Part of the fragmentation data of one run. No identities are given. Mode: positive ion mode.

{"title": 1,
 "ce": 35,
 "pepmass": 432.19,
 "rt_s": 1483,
 "mz": [136.05, 147.04, 165.00, 182.06, 413.20, 414.16, 415.18],
 "height": [7, 5, 17, 100, 3, 6, 4]}

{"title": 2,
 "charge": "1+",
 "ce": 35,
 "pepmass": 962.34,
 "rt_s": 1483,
 "mz": [278.95, 283.85, 325.05, 327.18, 338.25, 342.73, 351.83, 357.38, 362.69, 364.95, 365.99, 367.12, 402.94, 441.35, 457.10, 458.52, 496.97, 500.60, 516.83, 595.20, 628.99, 630.69, 631.52, 648.84, 650.33, 679.31, 680.19, 683.23, 685.59, 763.02, 792.37, 811.83, 829.05, 918.07, 925.13, 943.34],
 "height": [20, 17, 59, 27, 41, 11, 24, 10, 19, 100, 28, 21, 10, 10, 39, 25, 10, 21, 66, 14, 20, 56, 7, 29, 8, 11, 19, 7, 11, 13, 10, 19, 9, 10, 7, 16]}

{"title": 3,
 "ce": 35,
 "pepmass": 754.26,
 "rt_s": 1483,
 "mz": [298.26, 323.07, 361.01, 397.94, 411.00, 454.76, 471.89, 508.29, 532.81, 545.39, 586.12, 625.30, 629.30, 636.15, 718.49, 719.29, 735.58, 736.96, 754.32],
 "height": [13, 15, 51, 25, 45, 31, 35, 22, 17, 24, 12, 32, 9, 29, 75, 17, 47, 100, 43]}

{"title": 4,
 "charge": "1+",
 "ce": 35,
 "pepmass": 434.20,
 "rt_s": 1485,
 "mz": [135.99, 146.97, 164.94, 181.98],
 "height": [7, 4, 16, 100]}

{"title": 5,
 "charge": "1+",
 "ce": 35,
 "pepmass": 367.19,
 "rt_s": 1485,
 "mz": [205.14, 322.17, 349.17],
 "height": [12, 100, 12]}

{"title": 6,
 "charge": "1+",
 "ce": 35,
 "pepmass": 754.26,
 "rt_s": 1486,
 "mz": [246.70, 322.51, 323.23, 395.95, 401.05, 412.40, 418.60, 454.35, 455.01, 502.60, 553.03, 562.32, 574.02, 586.82, 621.23, 663.54, 710.04, 718.46, 719.16, 736.16, 737.09],
 "height": [29, 20, 32, 12, 16, 14, 31, 12, 62, 9, 6, 67, 14, 40, 10, 36, 10, 100, 100, 54, 66]}

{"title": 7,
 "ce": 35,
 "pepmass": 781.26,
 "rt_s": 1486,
 "mz": [262.95, 270.92, 342.90, 397.04, 417.90, 438.89, 440.47, 456.45, 474.06, 517.01, 588.83, 610.80, 612.43, 618.88, 648.15, 649.23, 721.34, 763.61, 781.18],
 "height": [34, 25, 28, 13, 32, 29, 37, 58, 15, 86, 38, 36, 28, 33, 8, 24, 37, 100, 25]}

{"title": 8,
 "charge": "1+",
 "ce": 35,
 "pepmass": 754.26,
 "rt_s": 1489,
 "mz": [322.90, 396.33, 397.01, 407.57, 420.13, 455.03, 550.20, 554.69, 556.15, 561.43, 585.86, 586.62, 607.03, 633.29, 682.91, 687.34, 700.98, 709.51, 717.52, 718.58, 719.20, 736.38],
 "height": [38, 14, 17, 14, 5, 14, 6, 13, 9, 6, 20, 14, 14, 8, 7, 16, 11, 5, 11, 100, 8, 36]}

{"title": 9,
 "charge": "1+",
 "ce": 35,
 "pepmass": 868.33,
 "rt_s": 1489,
 "mz": [255.07, 264.94, 272.90, 287.00, 304.94, 322.17, 322.97, 343.05, 360.85, 374.96, 383.07, 396.85, 400.96, 404.80, 418.77, 436.20, 437.19, 452.93, 453.97, 454.90, 532.63, 533.25, 550.21, 550.98, 568.86, 586.56, 664.80, 700.11, 718.13, 718.88, 736.24, 850.06],
 "height": [38, 26, 9, 16, 8, 16, 100, 4, 11, 5, 4, 22, 11, 5, 34, 12, 4, 6, 13, 64, 10, 8, 4, 5, 4, 41, 5, 5, 16, 17, 12, 10]}

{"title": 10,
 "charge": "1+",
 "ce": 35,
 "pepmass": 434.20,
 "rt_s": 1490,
 "mz": [135.91, 147.00, 164.93, 181.96, 302.16, 416.27],
 "height": [7, 4, 18, 100, 4, 4]}

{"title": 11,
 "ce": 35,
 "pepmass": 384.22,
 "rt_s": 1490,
 "mz": [132.02, 253.11, 349.02, 366.12, 366.95, 371.48, 376.03],
 "height": [100, 6, 4, 14, 15, 3, 4]}

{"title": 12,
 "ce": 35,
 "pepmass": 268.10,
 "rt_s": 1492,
 "mz": [135.90],
 "height": [100]}

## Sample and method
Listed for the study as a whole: Daucus carota, Capsicum annuum, Malus pumila, Brassica oleracea var. italica
Acquired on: LTQ-FT (Thermo Fisher Scientific)
Sample: isolate: KDRI2022_SE62_KP010; organism: Citrus unshiu; tissue: peeled fruit
Data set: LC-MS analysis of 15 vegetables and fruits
